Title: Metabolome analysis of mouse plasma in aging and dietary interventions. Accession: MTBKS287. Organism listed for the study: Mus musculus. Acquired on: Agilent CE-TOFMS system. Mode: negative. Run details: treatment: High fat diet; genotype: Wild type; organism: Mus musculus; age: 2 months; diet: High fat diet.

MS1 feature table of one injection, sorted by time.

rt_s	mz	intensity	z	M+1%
1199	61.509	1.7e3	-	-
1199	121.509	1.7e3	-	-
1199	682.020	1.5e3	-	-
1200	92.133	1.1e4	-	-
1200	118.908	1.5e3	-	-
1201	61.163	2.6e3	-	-
1201	121.413	1.9e3	-	-
1201	121.625	1.6e3	-	-
1201	118.363	2.0e3	-	-
1201	61.473	1.7e3	-	-
1203	118.718	1.6e3	-	-
1204	59.950	7.2e3	-	-
1204	120.173	7.1e3	-	-
1204	120.984	2.4e3	-	-
1204	121.227	2.3e3	-	-
1204	61.537	1.8e3	-	-
1204	118.971	1.7e3	-	-
1205	60.447	4.1e3	-	-
1205	60.854	2.7e3	-	-
1205	121.176	2.5e3	-	-
1206	60.130	8.6e3	-	-
1206	61.113	2.6e3	-	-
1206	60.963	2.4e3	-	-
1207	60.166	6.6e3	-	-
1207	94.015	4.8e3	-	-
1207	60.714	3.1e3	-	-
1207	61.090	2.9e3	-	-
1207	120.754	2.9e3	-	-
1207	77.023	1.7e3	-	-
1208	60.410	4.7e3	-	-
1208	118.902	1.6e3	-	-
1209	62.058	1.4e3	-	-
1209	92.133	1.0e4	-	-
1209	62.076	1.4e3	-	-
1210	58.723	4.2e3	-	-
1210	92.314	3.3e3	-	-
1210	61.286	2.1e3	-	-
1210	94.996	1.6e3	-	-
1211	117.959	1.5e3	-	-
1211	61.710	1.6e3	-	-
1211	124.036	1.5e3	-	-
1212	250.092	2.0e3	-	-
1213	92.191	5.0e3	-	-
1213	62.028	2.3e3	-	-
1213	61.336	2.0e3	-	-
1213	137.043	1.8e3	-	-
1214	92.493	1.9e3	-	-
1214	123.989	1.6e3	3	39
1215	59.941	7.4e3	-	-
1215	120.991	2.3e3	-	-
1215	61.555	1.7e3	-	-
1216	106.022	2.2e3	-	-
1216	118.098	1.9e3	-	-
1217	61.199	2.4e3	-	-
1218	120.952	2.4e3	-	-
1218	137.048	1.8e3	-	-
1218	118.922	1.8e3	-	-
1218	61.610	1.6e3	-	-
1219	59.743	1.1e4	-	-
1219	59.950	7.5e3	-	-
1219	61.090	3.1e3	-	-
1219	118.559	1.8e3	-	-
1220	58.968	4.4e3	-	-
1220	60.872	2.6e3	-	-
1220	118.749	1.7e3	-	-
1221	61.509	1.7e3	-	-
1221	73.030	1.6e3	-	-
1221	122.047	2.7e3	-	-
1221	118.382	1.9e3	-	-
1223	92.147	1.1e4	-	-
1223	120.703	3.2e3	-	-
1223	118.098	2.1e3	-	-
1225	60.202	6.5e3	-	-
1225	120.933	2.3e3	-	-
1225	92.133	1.1e4	-	-
1225	60.094	9.4e3	-	-
1225	92.162	5.7e3	-	-
1226	120.173	7.2e3	-	-
1226	106.021	1.9e3	-	-
1226	124.035	1.7e3	-	-
1226	682.023	1.5e3	1	60
1227	59.684	1.3e4	-	-
1227	120.511	3.7e3	-	-
1227	60.745	3.2e3	-	-
1227	121.253	2.0e3	-	-
1227	61.482	1.8e3	-	-
1227	194.989	2.8e3	-	-
1228	61.145	2.5e3	-	-
1228	120.946	2.2e3	-	-
1229	58.790	4.0e3	-	-
1229	118.959	1.7e3	-	-
1229	59.980	1.5e4	-	-
1229	61.792	1.4e3	-	-
1230	92.314	3.1e3	-	-
1230	60.818	2.7e3	-	-
1230	118.965	1.6e3	-	-
1231	60.600	3.5e3	-	-
1231	94.991	1.9e3	-	-
1231	121.381	1.8e3	-	-
1231	180.088	1.5e3	-	-
